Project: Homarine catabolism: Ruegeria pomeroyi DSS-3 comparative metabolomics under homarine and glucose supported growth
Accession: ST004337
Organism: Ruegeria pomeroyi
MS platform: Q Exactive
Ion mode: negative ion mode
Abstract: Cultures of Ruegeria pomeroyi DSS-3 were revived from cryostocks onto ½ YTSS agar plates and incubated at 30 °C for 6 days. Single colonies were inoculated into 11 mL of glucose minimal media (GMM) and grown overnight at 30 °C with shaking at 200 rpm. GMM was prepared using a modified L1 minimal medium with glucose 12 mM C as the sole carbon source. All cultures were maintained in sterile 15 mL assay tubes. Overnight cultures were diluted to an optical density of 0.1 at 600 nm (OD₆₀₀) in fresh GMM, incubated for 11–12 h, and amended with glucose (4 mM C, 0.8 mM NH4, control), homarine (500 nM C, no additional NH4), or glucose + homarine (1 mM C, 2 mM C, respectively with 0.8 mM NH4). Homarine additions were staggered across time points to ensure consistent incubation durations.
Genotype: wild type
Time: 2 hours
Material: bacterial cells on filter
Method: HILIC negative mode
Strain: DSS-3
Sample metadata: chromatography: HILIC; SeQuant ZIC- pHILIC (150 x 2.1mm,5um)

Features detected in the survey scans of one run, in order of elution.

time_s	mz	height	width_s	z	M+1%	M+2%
76	90.009	6.7e4	12	-	-	-
76	165.040	6.2e4	13	-	-	-
76	134.894	4.7e4	26	-	-	-
76	265.157	3.7e4	58	-	-	-
77	365.060	1.1e5	9	-	-	-
77	279.163	4.0e4	12	-	-	-
77	170.996	3.8e4	24	-	-	-
78	417.022	1.5e5	10	-	-	-
78	597.421	3.5e4	8	-	-	-
79	301.048	3.0e5	8	-	-	-
79	311.169	9.6e4	21	-	-	-
79	481.034	5.8e4	9	-	-	-
79	82.960	4.2e4	8	-	-	-
80	315.064	1.7e5	8	-	-	-
80	287.033	1.6e5	8	-	-	-
80	85.998	1.1e5	47	-	-	-
80	337.015	8.1e4	8	-	-	-
80	481.338	5.5e4	16	-	-	-
80	539.380	4.8e4	15	-	-	-
81	293.176	2.7e5	18	-	-	-
81	168.989	8.6e4	7	-	-	-
81	197.154	4.3e4	10	-	-	-
81	251.051	3.4e4	5	-	-	-
81	391.125	3.4e4	9	-	-	-
82	381.055	5.2e4	7	-	-	-
82	212.979	4.8e4	6	-	-	-
82	387.169	3.9e4	7	-	-	-
83	237.035	1.8e5	9	-	-	-
83	61.016	1.5e5	5	-	-	-
83	224.056	8.0e4	8	-	-	-
83	345.171	3.7e4	12	-	-	-
84	353.010	1.5e5	11	-	-	-
84	241.144	7.2e4	10	-	-	-
84	273.003	4.6e4	8	-	-	-
84	329.128	4.4e4	9	-	-	-
84	241.217	3.8e4	21	-	-	-
85	423.296	7.2e4	22	-	-	-
85	253.145	5.4e4	18	-	-	-
85	185.154	4.2e4	5	-	-	-
85	401.088	6.0e4	8	-	-	-
85	294.179	4.7e4	26	-	-	-
85	187.133	4.6e4	11	-	-	-
85	226.946	4.3e4	12	-	-	-
85	118.991	4.3e4	8	-	-	-
85	139.016	4.2e4	8	-	-	-
87	162.982	9.0e4	7	-	-	-
87	61.018	8.4e4	6	-	-	-
87	71.013	7.7e4	30	-	-	-
87	319.103	6.1e4	6	-	-	-
87	203.013	5.4e4	7	-	-	-
87	229.144	3.4e4	9	-	-	-
87	171.138	1.7e5	10	-	-	-
87	214.080	1.3e5	10	-	-	-
87	173.118	9.2e4	8	-	-	-
87	313.145	5.8e4	10	-	-	-
87	207.066	4.8e4	6	-	-	-
87	193.107	4.2e4	24	-	-	-
87	202.073	3.8e4	5	-	-	-
88	365.254	9.9e4	16	-	-	-
88	609.239	5.1e4	9	-	-	-
88	317.043	4.8e4	6	-	-	-
88	225.113	4.5e4	15	-	-	-
88	173.046	4.0e4	7	-	-	-
89	108.019	7.0e4	7	-	-	-
89	221.081	5.8e4	10	-	-	-
89	98.035	5.1e4	29	-	-	-
89	211.133	4.9e4	18	-	-	-
89	152.046	4.4e4	13	-	-	-
90	199.134	1.9e5	10	-	-	-
90	98.024	1.3e5	17	-	-	-
90	72.992	4.5e4	46	-	-	-
90	173.005	4.4e4	10	-	-	-
91	66.009	1.6e5	7	-	-	-
91	213.149	3.9e4	15	-	-	-
91	94.029	3.6e4	19	-	-	-
91	148.112	3.5e4	14	-	-	-
92	177.091	1.6e5	7	-	-	-
92	61.998	8.7e4	44	-	-	-
92	267.124	5.0e4	16	-	-	-
92	363.239	4.6e4	15	-	-	-
92	427.091	4.1e4	6	-	-	-
92	307.213	3.8e4	13	-	-	-
93	319.140	2.0e5	8	1	21	-
93	221.154	1.1e5	68	-	-	-
93	61.017	1.0e5	17	-	-	-
93	61.027	4.4e4	9	-	-	-
94	227.128	4.0e4	7	-	-	-
95	227.092	2.4e5	20	-	-	-
95	288.998	1.5e5	11	-	-	-
95	173.022	5.9e4	5	-	-	-
95	305.197	4.6e4	7	-	-	-
95	226.941	4.4e4	8	-	-	-
95	271.086	3.6e4	5	-	-	-
96	206.163	5.2e4	7	-	-	-
96	61.027	4.7e4	14	-	-	-
97	159.102	5.8e4	15	-	-	-
97	179.034	6.3e4	13	-	-	-
97	165.040	4.5e4	11	-	-	-
98	185.118	8.6e4	14	-	-	-
98	241.072	5.7e4	14	-	-	-
98	164.035	3.8e4	7	-	-	-
98	123.903	3.3e4	21	-	-	-
99	197.081	9.4e4	10	-	-	-
99	89.013	5.2e4	11	-	-	-
99	206.047	3.6e4	31	-	-	-
99	474.286	3.5e4	9	-	-	-
100	242.176	9.6e4	8	-	-	-
100	159.007	8.8e4	9	-	-	-
100	214.968	4.9e4	8	-	-	-
100	169.086	4.1e4	10	-	-	-
100	201.113	3.4e4	13	-	-	-
101	165.019	5.7e4	12	-	-	-
101	283.630	4.3e4	24	-	-	-
101	397.084	4.1e4	7	-	-	-
101	133.040	3.5e4	12	-	-	-
102	333.119	1.5e5	9	-	-	-
102	145.086	6.3e4	8	-	-	-
102	119.060	4.2e4	21	-	-	-
102	135.970	4.1e4	56	-	-	-
103	171.102	3.5e5	13	-	-	-
103	225.077	3.9e4	11	-	-	-
104	245.067	5.4e4	13	-	-	-
104	123.066	5.3e4	10	-	-	-
104	329.124	4.1e4	9	-	-	-
104	339.200	3.5e4	20	-	-	-
104	139.050	3.3e4	11	-	-	-
105	145.051	2.8e5	11	-	-	-
105	133.051	1.6e5	15	-	-	-
105	136.051	1.5e5	15	-	-	-
105	122.035	1.2e5	6	-	-	-
105	186.078	1.1e5	12	-	-	-
105	159.067	1.0e5	10	-	-	-
105	96.055	9.9e4	11	-	-	-
105	172.062	7.6e4	6	-	-	-
105	108.019	6.9e4	8	-	-	-
105	152.046	4.9e4	8	-	-	-
105	119.024	4.8e4	8	-	-	-
105	84.019	4.7e4	10	-	-	-
105	185.082	4.3e4	22	-	-	-
105	161.046	4.3e4	15	-	-	-
105	146.035	3.8e4	15	-	-	-
105	248.080	3.4e4	7	-	-	-
106	226.935	4.8e4	10	-	-	-
106	155.070	4.0e4	13	-	-	-
107	207.012	1.8e5	9	-	-	-
107	182.045	6.4e4	7	-	-	-
107	273.098	5.1e4	8	-	-	-
107	206.162	4.3e4	35	-	-	-
108	381.089	6.5e4	7	-	-	-
108	157.011	4.0e4	4	-	-	-
109	255.087	9.0e4	9	-	-	-
109	217.042	6.4e4	8	-	-	-
109	375.130	5.4e4	13	-	-	-
109	135.055	3.5e4	10	-	-	-
109	275.114	3.4e4	9	-	-	-
110	187.133	6.9e4	8	-	-	-
110	199.097	4.1e4	29	-	-	-
110	226.931	4.1e4	11	-	-	-
110	229.144	4.1e4	9	-	-	-
110	199.061	3.9e4	15	-	-	-
110	61.017	1.1e5	8	-	-	-
112	61.005	4.8e4	16	-	-	-
112	300.170	4.8e4	15	-	-	-
112	228.070	3.6e4	10	-	-	-
112	199.007	1.6e5	7	-	-	-
112	296.142	7.5e4	14	-	-	-
112	152.017	5.6e4	9	-	-	-
113	183.102	1.1e5	9	-	-	-
113	182.154	5.2e4	14	-	-	-
113	474.286	4.2e4	11	-	-	-
113	134.046	3.7e4	16	-	-	-
114	129.055	1.2e5	8	-	-	-
114	169.013	6.1e4	16	-	-	-
114	201.077	5.0e4	16	-	-	-
115	224.985	2.4e5	10	-	-	-
115	137.023	6.9e4	8	-	-	-
115	189.113	3.7e4	6	-	-	-
116	180.033	1.2e5	8	-	-	-
116	157.086	9.6e4	20	-	-	-
116	305.124	7.5e4	9	-	-	-
116	61.027	3.5e4	5	-	-	-
117	163.039	1.4e5	8	-	-	-
117	166.015	4.2e4	8	-	-	-
117	215.092	3.9e4	8	-	-	-
118	138.019	2.8e5	9	-	-	-
118	148.070	1.5e5	12	-	-	-
119	373.081	6.3e4	9	-	-	-
119	144.044	5.2e4	12	-	-	-
119	215.056	4.0e4	4	-	-	-
119	226.926	3.7e4	11	-	-	-
120	171.011	1.7e5	6	-	-	-
120	169.066	8.4e4	7	-	-	-
120	164.034	6.5e4	9	-	-	-
120	272.883	4.9e4	17	-	-	-
120	168.029	3.6e4	6	-	-	-
121	131.070	1.9e5	7	-	-	-
121	61.016	1.8e5	5	-	-	-
122	150.082	5.1e4	7	-	-	-
122	128.009	5.0e4	93	-	-	-
123	119.060	4.3e4	23	-	-	-
